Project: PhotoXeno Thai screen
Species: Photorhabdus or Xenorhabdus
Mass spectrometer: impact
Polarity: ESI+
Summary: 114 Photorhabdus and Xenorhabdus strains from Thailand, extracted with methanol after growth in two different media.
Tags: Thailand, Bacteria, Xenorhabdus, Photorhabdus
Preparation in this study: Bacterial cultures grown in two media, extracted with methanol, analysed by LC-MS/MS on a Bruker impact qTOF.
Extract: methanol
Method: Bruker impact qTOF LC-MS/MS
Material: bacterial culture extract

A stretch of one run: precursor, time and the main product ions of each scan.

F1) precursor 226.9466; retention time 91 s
#Peak m/z;Abund %
97.0246;11
108.9859;23
121.0735;14
124.0377;11
132.0758;5
138.0523;11
140.0596;17
140.1439;6
142.8868;7
145.0994;11
152.9952;23
156.0794;14
158.9649;100
161.0527;13
166.1671;24
180.1032;7
186.1086;14
207.1684;6
225.1147;23
225.1964;8

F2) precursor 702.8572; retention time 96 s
#Peak m/z;Abund %
158.9633;39
175.0336;47
176.0383;12
177.0448;8
204.0614;26
226.9517;100
230.0718;10
236.0326;59
237.0347;17
249.0629;13
294.9380;12
294.9769;8
299.0056;10
309.0865;17
340.0317;8
355.0878;9
362.9277;32
365.1054;12
417.0968;8
430.9132;18
495.0945;10
569.1404;10

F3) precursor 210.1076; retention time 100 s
#Peak m/z;Abund %
98.0578;15
103.0529;17
105.0688;68
106.0724;10
107.0478;72
108.0518;12
114.0903;10
115.0533;35
117.0574;15
120.0814;20
128.0621;22
129.0694;66
131.0489;78
132.0806;86
133.0641;100
145.0649;9
147.0916;14
148.0780;11
150.0910;65
151.1219;11
154.0717;12
174.0916;10

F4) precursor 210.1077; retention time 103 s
#Peak m/z;Abund %
98.0591;10
103.0530;19
105.0686;64
107.0481;26
115.0535;25
117.0561;14
120.0807;16
123.0951;6
128.0611;15
129.0685;58
131.0486;23
132.0795;82
133.0640;100
134.0683;8
138.1271;11
146.0949;8
147.0933;8
150.0907;62
151.0933;10
154.0737;11
155.0599;8
192.1031;5

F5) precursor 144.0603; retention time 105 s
#Peak m/z;Abund %
95.0465;16
96.0530;12
98.0597;100
99.0261;10
102.0452;9
104.9108;11
108.0810;15
113.0456;17
117.0548;9
117.0693;15
118.0614;40
125.9994;12
128.0628;19
129.0181;12
137.1057;12
144.0638;32

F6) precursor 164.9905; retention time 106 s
#Peak m/z;Abund %
96.0425;9
98.0806;11
107.0332;19
108.0693;25
108.9839;9
115.0556;9
121.0756;100
122.0829;8
123.0896;16
123.9936;9
125.0055;7
127.0149;8
127.0520;7
130.0649;9
131.0478;8
134.0436;15
136.0995;7
139.0044;7
147.0914;8
151.0070;28
152.0082;10
163.1227;18

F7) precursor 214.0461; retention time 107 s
#Peak m/z;Abund %
98.0583;14
102.9292;6
103.0527;22
105.0688;53
106.0716;15
115.0529;32
117.0563;13
120.0803;9
128.0611;19
129.0692;35
130.0700;8
132.0804;72
133.0640;100
133.0849;16
134.0684;26
138.1264;8
150.0906;67
151.0943;7
151.1209;11
154.0736;13
174.0918;6
211.1424;13

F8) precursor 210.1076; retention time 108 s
#Peak m/z;Abund %
98.0583;10
103.0536;10
105.0688;52
106.0723;5
114.0895;5
115.0534;31
116.0563;4
117.0568;19
120.0798;15
128.0620;20
129.0684;36
130.0716;6
131.0475;6
132.0797;75
133.0643;100
134.0669;11
138.1263;6
146.0966;4
150.0907;65
151.0931;9
151.1208;4
154.0734;4

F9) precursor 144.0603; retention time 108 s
#Peak m/z;Abund %
98.0595;100
99.0569;6
103.0524;3
105.1220;7
112.0198;8
114.0456;6
118.0635;8
119.0009;10
121.0475;7
121.0876;7
128.0482;8
129.0515;10
131.0470;9
132.0677;7
132.0824;8
136.9295;7
144.0621;9

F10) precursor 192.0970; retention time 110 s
#Peak m/z;Abund %
98.0589;100
99.0626;6
102.0539;20
104.0518;71
105.0546;4
106.0481;4
116.0483;7
130.0643;8
133.0311;36
144.0440;17
144.0652;21
150.0570;9
162.0551;6

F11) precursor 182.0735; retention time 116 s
#Peak m/z;Abund %
97.9680;45
101.0020;100
103.0002;21
105.0325;11
106.9722;11
107.0583;22
108.0799;12
110.0844;22
115.0542;22
116.1037;12
121.0750;14
122.0816;24
123.0894;14
124.0675;16
126.0541;11
134.0556;13
135.0549;32
137.1094;16
147.0934;17
157.0857;14
163.9515;12
168.0702;16

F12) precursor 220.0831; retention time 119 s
#Peak m/z;Abund %
95.0594;14
101.0017;13
103.0533;14
105.0426;14
107.0477;11
118.0667;10
118.9246;13
121.0751;9
123.0528;12
124.0072;10
130.0658;13
132.0426;11
134.9563;25
147.0911;22
154.1237;9
161.0949;9
165.0714;19
179.0813;12
189.0690;21
190.0767;20
191.0852;100
192.0916;43

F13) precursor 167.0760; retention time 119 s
#Peak m/z;Abund %
95.0590;4
98.0825;4
106.0513;5
107.0596;15
108.0673;24
111.0531;4
119.0596;4
121.0752;100
122.0818;20
123.0900;5
125.0017;4
126.0107;9
134.0449;11
149.0706;4
151.0072;9

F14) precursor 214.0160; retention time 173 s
#Peak m/z;Abund %
97.9921;8
98.0592;6
108.0418;26
109.0495;7
114.0899;4
115.0538;6
117.0684;4
125.0037;21
126.0102;7
130.0661;4
134.0454;13
135.0532;11
143.0730;17
144.0802;100
145.0827;12
149.9986;7
155.0595;5
167.0262;64
168.0290;6
183.1487;4
198.9981;10
211.1428;4

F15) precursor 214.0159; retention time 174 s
#Peak m/z;Abund %
97.9931;7
98.0591;7
103.0516;5
107.0332;7
108.0421;36
109.0498;13
115.0536;4
125.0038;38
126.0115;10
134.0453;21
135.0530;25
143.0732;13
144.0803;93
145.0846;9
149.9989;8
151.0068;5
155.0598;4
167.0260;100
168.0310;11
169.0217;5
198.9977;10
211.1452;4

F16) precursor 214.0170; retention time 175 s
#Peak m/z;Abund %
97.9920;7
98.0596;6
108.0421;39
109.0490;10
114.0904;4
115.0538;4
117.0683;5
125.0034;37
126.0110;12
130.0642;5
134.0457;17
135.0530;26
139.0070;4
143.0725;15
144.0803;76
145.0832;8
149.9998;4
151.0067;4
167.0262;100
168.0307;7
169.0229;5
198.9990;11

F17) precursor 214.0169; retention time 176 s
#Peak m/z;Abund %
97.9922;6
108.0420;34
109.0493;9
117.0681;3
125.0033;32
126.0112;10
134.0455;24
135.0535;21
139.0062;4
143.0731;9
144.0801;71
145.0828;7
149.9986;8
151.0062;4
154.0740;3
155.0603;4
167.0261;100
168.0306;8
169.0220;5
198.9985;13

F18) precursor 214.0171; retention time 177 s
#Peak m/z;Abund %
97.9921;6
98.0587;4
107.0340;6
108.0423;38
109.0496;11
114.0904;4
115.0530;4
125.0037;41
126.0107;12
134.0455;21
135.0533;23
143.0729;6
144.0800;53
145.0836;4
149.9987;9
151.0064;4
167.0262;100
168.0308;12
169.0223;7
198.9981;12

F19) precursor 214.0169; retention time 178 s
#Peak m/z;Abund %
97.9923;5
98.0584;4
107.0351;4
108.0421;37
109.0491;13
125.0036;33
126.0107;10
134.0449;15
135.0533;20
143.0723;5
144.0802;36
145.0826;4
149.9989;7
167.0258;100
168.0301;11
169.0212;5
198.9980;14

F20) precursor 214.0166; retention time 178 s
#Peak m/z;Abund %
97.9921;5
107.0338;4
108.0420;33
109.0495;8
125.0034;38
126.0108;8
134.0458;19
135.0531;22
139.0066;3
143.0737;4
144.0801;28
149.9992;7
154.0727;3
167.0261;100
168.0312;8
169.0219;5
198.9986;15

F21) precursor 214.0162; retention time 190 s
#Peak m/z;Abund %
97.9924;8
107.0340;4
108.0419;41
109.0496;10
123.0908;3
125.0037;35
126.0108;12
134.0458;21
135.0534;28
149.9991;8
151.0060;5
167.0261;100
168.0312;11
169.0221;5
198.9976;12

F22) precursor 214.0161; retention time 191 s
#Peak m/z;Abund %
97.9926;7
108.0421;38
109.0496;13
123.0906;3
125.0034;38
126.0108;13
134.0457;16
135.0533;26
139.0070;4
149.9987;8
151.0071;3
167.0261;100
168.0312;11
169.0229;5
198.9980;16

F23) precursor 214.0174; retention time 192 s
#Peak m/z;Abund %
97.9923;6
108.0418;33
109.0495;10
125.0037;35
126.0112;10
134.0455;17
135.0532;18
149.9993;6
167.0261;100
168.0306;9
169.0221;4
198.9982;11

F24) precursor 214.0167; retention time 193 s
#Peak m/z;Abund %
97.9928;6
108.0422;33
109.0497;9
125.0035;36
126.0109;10
134.0455;16
135.0536;21
149.9992;4
167.0260;100
168.0307;9
169.0215;4
198.9983;13

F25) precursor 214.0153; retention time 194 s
#Peak m/z;Abund %
97.9920;8
107.0340;3
108.0421;41
109.0493;11
120.0434;4
125.0036;38
126.0105;9
134.0456;18
135.0532;24
139.0069;4
149.9983;5
151.0060;5
167.0261;100
168.0311;9
169.0227;6
198.9980;15

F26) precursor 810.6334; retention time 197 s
#Peak m/z;Abund %
96.0434;4
110.0601;4
111.0420;3
126.0542;22
128.0698;24
138.0545;47
146.0806;4
168.0655;20
170.0814;67
171.0853;5
186.0762;4
188.0919;100
189.0949;10
200.0556;7
204.0865;15
218.0656;22
236.0771;6
405.1495;9
421.1454;16
423.1596;6
608.2285;18
609.2333;5

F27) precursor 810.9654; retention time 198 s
#Peak m/z;Abund %
126.0541;7
128.0699;8
138.0544;24
168.0659;16
170.0811;41
171.0843;3
186.0757;5
188.0919;100
189.0951;10
204.0860;12
218.0658;13
236.0772;3
405.1513;12
421.1457;20
422.1499;4
423.1600;8
608.2291;40
609.2324;9
810.9675;6

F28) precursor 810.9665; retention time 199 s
#Peak m/z;Abund %
126.0547;7
128.0702;6
138.0542;25
168.0655;18
170.0814;40
171.0847;4
186.0762;4
188.0918;100
189.0946;8
204.0865;13
218.0663;12
236.0759;3
405.1508;11
421.1452;21
422.1493;4
423.1600;8
608.2291;37
609.2328;11
810.9719;5

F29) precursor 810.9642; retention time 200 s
#Peak m/z;Abund %
126.0545;7
128.0697;8
138.0546;25
146.0804;3
168.0655;18
170.0810;43
171.0849;4
186.0761;5
188.0918;100
189.0952;10
204.0868;16
218.0660;13
236.0771;5
405.1506;11
421.1453;22
422.1481;4
423.1598;9
608.2288;41
609.2338;11
810.9706;5

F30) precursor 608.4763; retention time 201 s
#Peak m/z;Abund %
126.0540;15
128.0699;13
138.0544;59
139.0582;6
146.0807;7
168.0659;28
170.0811;50
171.0861;5
186.0758;5
188.0920;100
189.0945;10
200.0553;4
204.0872;17
218.0663;17
236.0770;8
405.1502;7
406.1563;3
421.1449;19
422.1458;4
423.1606;8
608.4813;21

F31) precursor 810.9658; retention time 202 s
#Peak m/z;Abund %
126.0544;7
128.0700;8
138.0544;26
168.0654;18
170.0812;41
171.0842;4
186.0753;3
188.0917;100
189.0948;9
204.0868;11
218.0659;11
236.0769;5
405.1504;10
421.1452;20
422.1475;5
423.1600;8
608.2292;39
609.2331;12
810.9713;4

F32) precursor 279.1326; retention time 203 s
#Peak m/z;Abund %
103.0203;7
105.0328;6
115.0528;7
130.0858;5
142.0403;4
144.1017;5
155.0609;4
165.0696;4
183.1481;6
190.0785;7
191.0856;59
192.0930;83
193.0970;12
202.0781;22
203.0851;31
204.0919;10
205.1008;11
206.1521;11
219.0805;7
220.0883;100
221.0921;21
235.1115;8

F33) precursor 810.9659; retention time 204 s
#Peak m/z;Abund %
126.0543;7
128.0699;8
138.0544;23
168.0659;19
170.0813;42
171.0843;3
186.0762;3
188.0917;100
189.0951;8
204.0868;14
218.0661;14
236.0768;5
405.1503;12
421.1452;22
422.1487;4
423.1598;8
608.2292;42
609.2328;10
810.9703;5

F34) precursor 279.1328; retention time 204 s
#Peak m/z;Abund %
103.0203;23
112.0738;4
115.0533;6
130.0854;13
142.0403;4
144.1014;11
155.0612;4
190.0770;5
191.0858;49
192.0933;77
193.0963;13
202.0777;18
203.0847;24
204.0923;13
205.1009;15
206.1526;5
216.1052;5
219.0803;7
220.0880;100
221.0909;16
231.0806;4
235.1110;7

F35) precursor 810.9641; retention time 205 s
#Peak m/z;Abund %
126.0548;6
128.0697;8
138.0543;25
168.0656;18
170.0812;44
171.0841;4
186.0757;4
188.0916;100
189.0948;9
204.0865;12
218.0659;13
236.0765;4
405.1498;11
421.1454;22
422.1489;4
423.1609;8
608.2291;41
609.2327;10
810.9709;4

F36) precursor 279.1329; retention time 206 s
#Peak m/z;Abund %
103.0203;35
105.0329;8
112.0752;6
115.0526;8
130.0855;22
132.1015;7
142.0407;6
144.1014;28
183.1501;5
191.0855;52
192.0932;85
193.0959;14
202.0766;18
203.0855;27
204.0927;10
205.1013;15
216.1053;7
219.0800;8
220.0882;100
221.0914;15
235.1125;6
262.1115;5

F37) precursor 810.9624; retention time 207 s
#Peak m/z;Abund %
110.0589;5
111.0431;4
126.0543;18
128.0701;25
138.0545;45
146.0810;7
168.0657;18
170.0814;66
171.0845;7
186.0766;5
188.0917;100
189.0952;8
200.0552;6
204.0869;15
218.0656;22
236.0766;5
405.1507;8
421.1455;17
423.1597;5
608.2288;17
609.2318;5

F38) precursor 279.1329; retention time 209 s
#Peak m/z;Abund %
98.0951;8
103.0201;59
112.0755;8
115.0537;7
126.0908;5
130.0862;33
132.1006;7
144.1016;35
190.0788;7
191.0853;55
192.0929;93
193.0963;16
202.0770;20
203.0853;31
204.0923;13
205.1001;18
216.1049;13
219.0799;11
220.0880;100
221.0919;18
235.1118;8
262.1104;9

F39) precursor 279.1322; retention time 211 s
#Peak m/z;Abund %
98.0951;6
103.0203;46
112.0746;8
126.0900;8
130.0855;28
132.1006;9
144.1013;35
148.0425;6
190.0765;8
191.0854;51
192.0929;85
193.0965;12
202.0778;19
203.0850;25
204.0921;15
205.0999;17
216.1037;10
219.0811;6
220.0882;100
221.0918;15
235.1122;10
262.1111;8

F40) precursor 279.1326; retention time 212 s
#Peak m/z;Abund %
103.0200;44
112.0751;7
115.0534;5
126.0906;7
130.0859;30
132.1012;7
144.1013;38
148.0417;6
190.0782;8
191.0855;44
192.0929;85
193.0961;10
202.0776;17
203.0851;28
204.0919;10
205.1004;16
216.1053;11
219.0802;7
220.0880;100
221.0910;17
235.1119;7
262.1110;7

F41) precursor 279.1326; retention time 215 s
#Peak m/z;Abund %
103.0201;71
112.0751;12
120.0469;7
130.0855;51
132.1006;12
144.1013;51
146.0991;8
148.0427;9
168.1022;7
191.0852;61
192.0932;87
193.0968;12
202.0775;21
203.0848;28
204.0920;11
205.1009;20
216.1047;21
219.0801;10
220.0882;100
221.0908;14
235.1108;11
262.1101;9

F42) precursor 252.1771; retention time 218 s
#Peak m/z;Abund %
95.0596;5
121.0760;10
122.0830;7
123.0543;7
123.0904;6
149.0704;13
149.1059;6
150.0784;14
151.0856;34
152.0892;5
175.1202;3
177.1004;7
193.1331;100
194.1372;8

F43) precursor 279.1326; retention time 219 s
#Peak m/z;Abund %
98.0951;9
103.0201;100
112.0749;14
120.0474;7
126.0907;11
130.0854;63
132.1008;15
144.1014;69
146.0990;7
148.0418;8
191.0854;34
192.0932;56
193.0961;11
202.0779;15
203.0853;19
204.0922;10
205.1005;7
216.1054;20
220.0881;62
221.0925;10
233.1318;7
262.1105;13

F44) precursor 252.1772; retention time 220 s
#Peak m/z;Abund %
95.0597;9
113.0598;4
121.0746;9
122.0825;12
123.0542;4
123.0900;6
131.0475;4
134.9557;3
137.0712;4
149.0712;15
150.0774;17
151.0856;37
177.1036;5
191.1176;5
193.1335;100
194.1370;11
252.1804;5

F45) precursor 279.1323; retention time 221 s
#Peak m/z;Abund %
98.0950;11
103.0201;100
105.0346;6
112.0748;13
120.0467;8
126.0906;11
130.0856;60
132.1011;15
144.1011;62
146.0988;9
148.0421;9
191.0856;36
192.0932;50
193.0963;9
202.0777;11
203.0855;19
204.0922;8
205.1005;7
216.1048;25
220.0880;53
221.0918;7
262.1102;16

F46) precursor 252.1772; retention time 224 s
#Peak m/z;Abund %
95.0603;5
121.0753;10
122.0831;9
123.0542;6
123.0915;4
128.1068;3
133.0760;3
149.0703;11
149.1057;3
150.0782;15
151.0859;33
177.1033;7
193.1333;100
194.1365;12

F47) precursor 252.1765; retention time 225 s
#Peak m/z;Abund %
95.0591;4
121.0750;10
122.0822;10
123.0547;6
123.0902;4
128.1066;3
149.0700;11
149.1060;4
150.0775;11
151.0858;33
152.0877;4
159.0546;3
177.1026;9
193.1334;100
194.1367;14
235.1564;4

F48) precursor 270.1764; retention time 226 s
#Peak m/z;Abund %
96.0800;13
97.9681;5
114.0907;100
115.0927;9
129.1021;10
139.0856;4
148.0975;4
183.1136;4
194.9893;4
205.1337;4

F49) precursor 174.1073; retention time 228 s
#Peak m/z;Abund %
97.0645;4
102.0438;4
103.0520;7
104.0616;5
105.0312;5
106.9990;7
107.0473;4
115.0525;6
115.0826;3
116.0264;4
116.0643;6
117.0661;3
128.0604;9
128.1065;100
129.1103;12
130.0644;14
131.0675;5
132.1010;86
135.0651;3
146.0667;3
155.0727;4
158.0843;3

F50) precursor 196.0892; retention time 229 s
#Peak m/z;Abund %
95.0580;30
97.9890;21
98.0588;100
100.0740;42
103.0526;37
107.0495;37
108.0407;33
108.0786;36
113.0706;19
124.1106;40
125.0694;18
134.0966;21
135.0448;35
135.0919;22
141.1373;28
143.0418;18
147.0900;26
153.0627;19
154.0730;75
155.0781;18
166.0569;19
169.1341;39

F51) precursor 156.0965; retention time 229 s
#Peak m/z;Abund %
97.9666;9
101.0384;9
103.0530;100
105.0439;37
107.0492;14
108.0504;12
113.0656;9
114.9691;12
115.0525;16
116.9751;20
117.0582;13
119.0038;9
120.0485;11
121.0707;12
123.8875;11
125.0076;11
128.1075;12
131.0485;28
135.0896;15
139.0098;12
143.0744;14
152.0204;10

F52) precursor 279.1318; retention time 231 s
#Peak m/z;Abund %
97.9902;18
98.0954;10
103.0203;34
105.0333;9
112.0746;11
128.1070;9
130.0854;24
132.0998;10
144.1012;25
190.0788;8
191.0268;9
191.0854;64
192.0932;100
193.0964;17
202.0778;19
203.0856;29
204.0911;14
205.1015;17
212.0592;12
216.1064;13
220.0882;98
221.0917;22

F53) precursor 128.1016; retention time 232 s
#Peak m/z;Abund %
95.0473;20
103.0526;100
105.0429;29
106.9115;3
114.0546;10

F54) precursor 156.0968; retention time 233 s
#Peak m/z;Abund %
95.0471;4
96.0448;4
100.9453;5
102.0457;4
103.0526;100
104.0566;16
105.0439;8
107.0485;6
110.0185;7
110.0355;4
112.0862;5
113.0700;6
114.0597;6
115.0527;9
118.0683;5
128.0587;8
128.1065;6
130.0631;7
131.0462;13
131.0665;6
143.0716;9
144.0796;8

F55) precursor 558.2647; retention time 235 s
#Peak m/z;Abund %
166.0536;6
168.0690;8
212.0591;67
213.0628;6
230.0699;40
231.0726;4
248.0802;11
272.0806;5
297.1469;9
315.1593;4
385.1643;100
386.1664;16
387.1660;3
403.1750;47
404.1779;9

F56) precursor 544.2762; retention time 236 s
#Peak m/z;Abund %
143.0389;6
256.1027;3
257.1071;9
275.1181;8
327.1761;7
369.1867;25
370.1884;7
371.1757;100
372.1795;14
387.1980;7

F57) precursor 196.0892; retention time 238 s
#Peak m/z;Abund %
97.9898;22
98.0456;25
98.0588;50
100.0730;37
105.0706;17
107.0481;43
108.0490;20
108.0649;31
108.0803;23
118.0637;39
119.0594;18
124.1108;91
135.0444;40
137.0449;18
142.0528;33
149.0815;17
154.0734;100
168.0697;18
169.1334;53
181.0754;33
182.0840;23
193.0913;38

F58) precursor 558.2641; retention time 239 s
#Peak m/z;Abund %
166.0540;5
168.0690;8
184.0642;3
212.0591;69
213.0632;7
230.0698;40
248.0802;13
272.0796;6
297.1480;9
315.1591;5
343.1526;3
385.1639;100
386.1677;16
387.1687;4
403.1742;43
404.1795;8

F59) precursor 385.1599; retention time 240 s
#Peak m/z;Abund %
95.0593;8
97.9901;15
98.0954;14
114.0903;13
120.0793;46
128.1063;47
129.1085;8
132.1011;17
134.0250;9
144.0798;8
156.1022;10
158.0815;11
166.0530;31
166.0873;28
168.0697;15
174.1125;13
175.1191;8
184.0629;12
211.1439;100
212.0629;48
212.1473;16
230.0711;23

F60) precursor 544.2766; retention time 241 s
#Peak m/z;Abund %
128.1067;3
143.0385;6
198.0709;4
211.1285;3
257.1073;13
275.1177;9
327.1771;7
343.1802;3
369.1868;24
370.1893;7
371.1756;100
371.7323;10
372.1791;16
372.2337;6
373.1381;3
387.1982;8

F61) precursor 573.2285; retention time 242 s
#Peak m/z;Abund %
183.0335;21
184.0411;10
199.0522;13
201.0435;9
241.0632;39
242.0707;14
243.0783;22
259.0731;11
261.0895;13
269.1304;11
310.1337;100
311.1391;34
313.1202;38
313.1565;18
329.1512;10
355.1306;11
357.1456;11
359.1272;16
383.1279;11
400.1295;25
401.1367;100
402.1396;18

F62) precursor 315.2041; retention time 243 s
#Peak m/z;Abund %
112.0867;8
116.0695;4
128.1059;45
130.0994;3
132.1024;3
142.0978;3
150.0555;3
156.1019;5
158.0926;4
168.0328;4
175.1194;21
183.0341;17
188.1052;6
201.0455;7
212.0599;7
230.0687;4
284.1714;5
293.1498;3
312.1589;3
313.1214;3
313.2115;5
315.2081;100

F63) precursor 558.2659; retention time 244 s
#Peak m/z;Abund %
166.0528;5
168.0687;5
184.0643;4
212.0593;54
213.0629;5
230.0695;33
231.0721;3
248.0802;9
272.0795;5
297.1490;6
310.1327;4
315.1602;3
385.1642;100
386.1675;13
387.1679;4
403.1753;43
404.1761;7
